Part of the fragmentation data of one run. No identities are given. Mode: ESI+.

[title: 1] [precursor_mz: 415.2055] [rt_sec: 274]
91.024:47 107.057:149 110.044:50 117.043:32 119.059:999
120.062:145 133.039:43 135.056:147

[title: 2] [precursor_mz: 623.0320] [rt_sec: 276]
287.935:47 289.931:66 290.915:53 331.944:121 351.951:98
373.957:56 393.964:264 395.959:47 413.971:165 415.966:161
455.983:209 457.978:58 475.990:248 477.985:400 540.004:999
541.006:108 558.014:356 623.031:774

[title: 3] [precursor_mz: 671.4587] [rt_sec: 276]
89.031:37 103.047:174 110.041:30 117.063:270 118.068:36
131.045:999 132.048:110 133.063:39 175.112:180 195.068:72
233.156:56 668.058:33 668.392:53 669.357:79

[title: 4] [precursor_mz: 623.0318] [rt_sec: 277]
125.966:56 289.931:65 290.915:53 331.944:133 351.951:98
353.947:52 373.957:53 393.964:242 413.971:167 415.967:143
455.982:220 457.979:75 475.990:233 477.986:384 540.004:999
541.005:96 558.015:348 623.031:766

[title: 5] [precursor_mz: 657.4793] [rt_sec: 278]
59.017:62 86.067:59 89.030:98 99.052:82 101.068:47
110.044:54 115.049:183 117.064:999 129.080:56 133.062:96
157.099:64 175.112:561 211.125:46 233.158:123 654.354:86
654.852:91 655.368:348 655.882:99

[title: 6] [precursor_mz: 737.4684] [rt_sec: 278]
89.030:6 133.060:9 177.090:6 211.125:5 270.228:7
679.465:35 680.459:8 737.468:999

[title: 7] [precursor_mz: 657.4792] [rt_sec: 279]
70.032:69 99.053:67 115.048:114 117.064:962 118.068:80
133.060:85 157.097:177 158.102:66 175.112:477 177.094:99
195.068:80 233.158:236 371.110:60 502.269:66 654.329:199
655.370:999 655.833:73 655.885:79

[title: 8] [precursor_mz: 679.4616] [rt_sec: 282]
676.354:45 676.860:35 677.441:353 679.461:999

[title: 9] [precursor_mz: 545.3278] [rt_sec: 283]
110.044:14 120.056:27 136.054:15 195.067:18 318.930:12
331.163:28 389.209:45 429.277:12 445.274:23 448.253:14
487.321:226 488.325:65 503.283:24 519.310:10 520.315:11
542.331:25 542.833:25 545.327:999

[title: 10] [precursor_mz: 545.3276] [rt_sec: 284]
120.054:25 129.075:18 195.068:32 295.097:18 331.160:22
389.205:47 398.954:20 445.271:17 475.201:23 487.321:241
488.323:111 489.332:21 503.279:22 512.296:28 512.807:25
519.311:18 542.330:52 545.326:999

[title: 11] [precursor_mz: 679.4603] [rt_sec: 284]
677.445:999 679.460:421

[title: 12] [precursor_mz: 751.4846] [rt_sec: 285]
89.028:5 127.060:5 679.461:135 680.467:40 681.462:6
749.400:13 751.483:999

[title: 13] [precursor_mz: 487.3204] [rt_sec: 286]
70.032:47 84.050:31 110.043:101 120.056:39 136.049:35
152.985:29 159.072:29 169.074:31 210.206:31 215.119:28
228.163:32 353.151:28 419.171:74 437.191:32 443.256:37
445.272:61 485.305:756 487.321:999

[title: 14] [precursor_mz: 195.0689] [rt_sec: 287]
83.029:88 109.012:52 110.044:313 123.016:191 138.042:999
139.045:42 154.051:31 195.068:252

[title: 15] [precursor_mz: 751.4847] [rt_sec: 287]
679.461:135 680.464:36 681.471:11 749.390:6 749.897:9
751.483:999

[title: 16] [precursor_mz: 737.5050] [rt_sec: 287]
735.410:7 735.450:9 735.916:5 737.504:999

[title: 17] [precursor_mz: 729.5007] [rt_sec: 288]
103.048:220 117.064:323 131.045:999 132.048:76 175.111:162
189.094:36 233.160:70 727.387:167 727.897:126

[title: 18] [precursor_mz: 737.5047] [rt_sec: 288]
737.504:999

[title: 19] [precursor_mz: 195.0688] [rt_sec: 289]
83.029:53 109.012:36 110.043:222 123.017:165 138.042:999
139.044:38 195.069:256

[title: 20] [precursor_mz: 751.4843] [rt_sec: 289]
679.462:121 680.464:37 681.462:8 749.403:16 749.462:11
749.913:9 751.483:999

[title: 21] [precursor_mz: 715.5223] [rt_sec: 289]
59.016:81 89.029:41 99.050:50 101.066:44 115.048:91
117.064:999 118.066:125 133.061:60 157.101:147 175.113:637
176.117:66 233.160:128 291.202:50 683.364:46 712.380:151
712.876:154 713.403:253 713.901:121

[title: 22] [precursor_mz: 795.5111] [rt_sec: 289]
117.027:6 737.504:48 738.499:14 739.509:6 793.434:10
793.504:6 793.937:9 795.510:999

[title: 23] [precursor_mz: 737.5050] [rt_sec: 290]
735.452:28 737.504:999

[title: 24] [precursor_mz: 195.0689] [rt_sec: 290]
83.029:68 109.012:53 110.044:274 123.016:151 138.042:999
139.045:43 195.068:263

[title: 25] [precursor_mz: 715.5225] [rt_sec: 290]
86.066:46 87.012:69 99.052:88 102.070:54 115.049:152
117.065:999 133.061:49 157.100:120 173.097:46 175.111:530
176.122:43 233.158:200 357.135:47 633.423:44 712.377:152
712.881:152 713.406:715 713.903:44

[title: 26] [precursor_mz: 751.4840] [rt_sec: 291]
120.055:6 131.047:9 501.295:5 677.449:26 678.446:12
679.464:123 680.466:52 681.465:15 748.400:10 748.490:5
748.902:8 749.408:25 749.469:171 749.907:16 751.483:999

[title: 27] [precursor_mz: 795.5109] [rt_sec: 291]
737.501:43 738.509:26 792.506:6 793.432:15 793.505:31
793.747:5 793.934:9 795.511:999

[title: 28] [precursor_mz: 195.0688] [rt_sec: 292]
83.028:67 109.011:36 110.044:266 123.017:155 138.042:999
139.045:38 154.049:37 195.069:254

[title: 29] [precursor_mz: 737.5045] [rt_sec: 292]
735.455:46 737.504:999

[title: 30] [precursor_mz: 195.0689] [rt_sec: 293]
83.029:57 109.011:46 110.044:272 123.016:159 138.042:999
139.045:45 195.068:260

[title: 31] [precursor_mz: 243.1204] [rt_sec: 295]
86.067:31 98.031:73 98.946:999 116.959:302 120.053:135
124.062:63 134.972:161 144.055:33 152.985:101 154.050:85
155.056:38 172.091:39 243.120:53

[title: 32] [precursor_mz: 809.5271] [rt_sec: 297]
737.503:71 738.508:31 739.512:6 807.432:6 807.938:7
809.526:999

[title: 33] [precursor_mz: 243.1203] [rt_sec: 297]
70.032:105 98.031:50 98.946:999 102.942:47 109.034:34
116.959:384 120.053:142 124.061:101 134.971:157 139.978:39
154.051:129 217.119:39 220.869:37 243.120:43

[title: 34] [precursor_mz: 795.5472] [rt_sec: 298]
793.500:6 795.547:999

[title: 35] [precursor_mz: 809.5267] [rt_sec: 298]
131.045:5 737.504:78 738.512:28 739.511:10 807.521:7
807.949:5 809.527:999

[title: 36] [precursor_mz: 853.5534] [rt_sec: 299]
117.027:7 795.547:31 796.552:13 851.472:7 853.554:999

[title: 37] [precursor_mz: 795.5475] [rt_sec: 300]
793.493:7 795.547:999

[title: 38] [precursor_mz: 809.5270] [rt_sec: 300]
131.044:7 737.505:77 738.506:35 739.512:7 807.437:7
807.513:18 807.945:7 809.527:999

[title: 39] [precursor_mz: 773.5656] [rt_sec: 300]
99.051:114 115.048:132 117.064:999 118.066:72 135.078:41
157.099:49 175.113:395 176.116:75 233.157:195 251.172:33
771.443:233 771.946:80

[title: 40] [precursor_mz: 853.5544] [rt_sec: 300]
195.066:6 795.545:46 796.552:20 797.556:7 850.535:5
851.458:11 851.534:14 851.959:10 853.553:999

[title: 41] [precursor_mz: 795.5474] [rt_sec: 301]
793.494:32 795.547:999

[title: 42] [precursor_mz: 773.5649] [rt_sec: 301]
87.012:40 99.052:145 101.066:62 115.049:255 117.064:999
118.068:113 131.048:50 157.099:87 175.112:701 176.116:42
177.092:52 233.157:156 349.248:41 746.487:40 770.133:52
770.459:46 771.449:802 771.940:196

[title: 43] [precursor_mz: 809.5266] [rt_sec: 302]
735.495:48 736.489:23 737.506:58 738.516:28 806.530:20
807.512:484 807.943:22 809.525:999

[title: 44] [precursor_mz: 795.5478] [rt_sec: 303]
793.494:39 795.547:999

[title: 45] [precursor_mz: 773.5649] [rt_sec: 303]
87.012:92 99.052:171 101.068:77 103.049:68 115.048:257
117.064:999 118.068:92 133.060:77 157.099:123 175.111:478
233.155:124 295.099:60 691.470:59 702.449:87 770.429:214
770.908:114 771.441:803 771.946:341

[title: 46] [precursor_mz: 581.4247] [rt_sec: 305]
97.036:247 99.052:639 115.047:711 117.065:140 155.062:119
157.101:999 158.105:212 175.110:148 195.067:237 541.346:137
542.348:147 548.334:547 548.827:247 555.337:146 577.860:184
578.384:407 579.172:104 579.394:132

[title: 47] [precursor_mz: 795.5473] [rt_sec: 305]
792.460:9 792.936:6 793.528:181 795.546:999

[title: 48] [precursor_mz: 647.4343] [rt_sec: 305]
117.028:9 295.139:19 605.390:11 606.374:9 607.387:9
610.360:10 610.859:9 614.385:27 614.885:26 615.375:9
625.394:31 626.389:18 643.899:43 644.021:12 644.397:44
644.901:19 645.342:10 647.435:999

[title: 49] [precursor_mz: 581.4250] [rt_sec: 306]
59.016:87 97.038:126 99.052:366 115.048:563 117.063:156
157.099:999 158.103:130 214.950:81 371.156:112 541.338:148
541.847:90 548.343:199 548.850:195 549.350:89 577.865:156
578.377:236 578.860:117 579.686:91

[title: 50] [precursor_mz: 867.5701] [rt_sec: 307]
131.044:9 795.547:49 796.553:19 797.549:6 865.553:5
867.569:999

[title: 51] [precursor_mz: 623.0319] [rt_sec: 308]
269.925:50 287.935:47 289.931:79 331.945:127 351.951:92
353.946:55 393.963:247 395.961:49 413.970:150 415.968:129
455.983:221 457.978:67 475.990:228 477.986:362 540.004:999
541.008:86 558.015:333 623.031:776

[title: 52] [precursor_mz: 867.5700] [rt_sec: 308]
131.047:5 795.545:53 796.551:21 797.556:7 865.552:7
867.569:999

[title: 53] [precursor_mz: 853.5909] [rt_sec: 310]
851.541:7 853.590:999

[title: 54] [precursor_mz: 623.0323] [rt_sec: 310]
269.923:49 289.930:75 290.915:43 331.944:130 351.950:97
353.946:49 393.963:223 395.960:42 413.971:159 415.965:135
455.983:198 457.978:58 475.990:214 477.985:389 540.005:999
541.007:90 558.014:347 623.032:732

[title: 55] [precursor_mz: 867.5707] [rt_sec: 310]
131.045:7 795.551:50 796.552:20 797.546:9 864.049:6
865.486:7 865.551:32 865.994:6 867.569:999

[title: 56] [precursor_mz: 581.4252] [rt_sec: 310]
89.030:999 102.040:329 115.047:357 120.056:417 133.060:646
144.054:658 157.098:505 167.072:437 177.089:806 540.328:533
548.856:561 549.330:337 558.010:814 563.340:573 564.840:333
578.361:401 578.851:541 579.334:333

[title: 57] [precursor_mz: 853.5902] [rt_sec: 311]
851.542:19 853.590:999

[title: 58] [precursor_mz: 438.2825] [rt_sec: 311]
129.076:5 156.052:5 195.066:5 203.092:7 222.952:9
269.024:12 325.087:9 435.271:11 435.777:10 436.288:7
438.281:999

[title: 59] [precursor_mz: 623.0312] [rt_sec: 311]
287.935:44 289.931:81 290.914:43 331.944:124 351.951:89
353.947:48 393.963:218 395.960:49 413.971:149 415.967:136
455.983:218 457.980:54 475.990:218 477.985:337 540.004:999
541.007:82 558.015:345 623.032:781

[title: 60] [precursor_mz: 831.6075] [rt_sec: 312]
59.016:54 99.052:113 100.054:33 101.067:61 115.049:130
117.064:999 133.062:37 157.097:63 175.111:565 176.115:108
177.093:42 195.068:34 233.161:142 292.208:35 349.249:47
749.489:36 828.460:38 829.495:372

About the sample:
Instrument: impact HD
Time: 48 h
Run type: medium control
Medium: Nutrient Broth
Material: bacterial culture extract
Data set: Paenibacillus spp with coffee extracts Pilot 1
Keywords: Paenibacillus, Coffee
MassIVE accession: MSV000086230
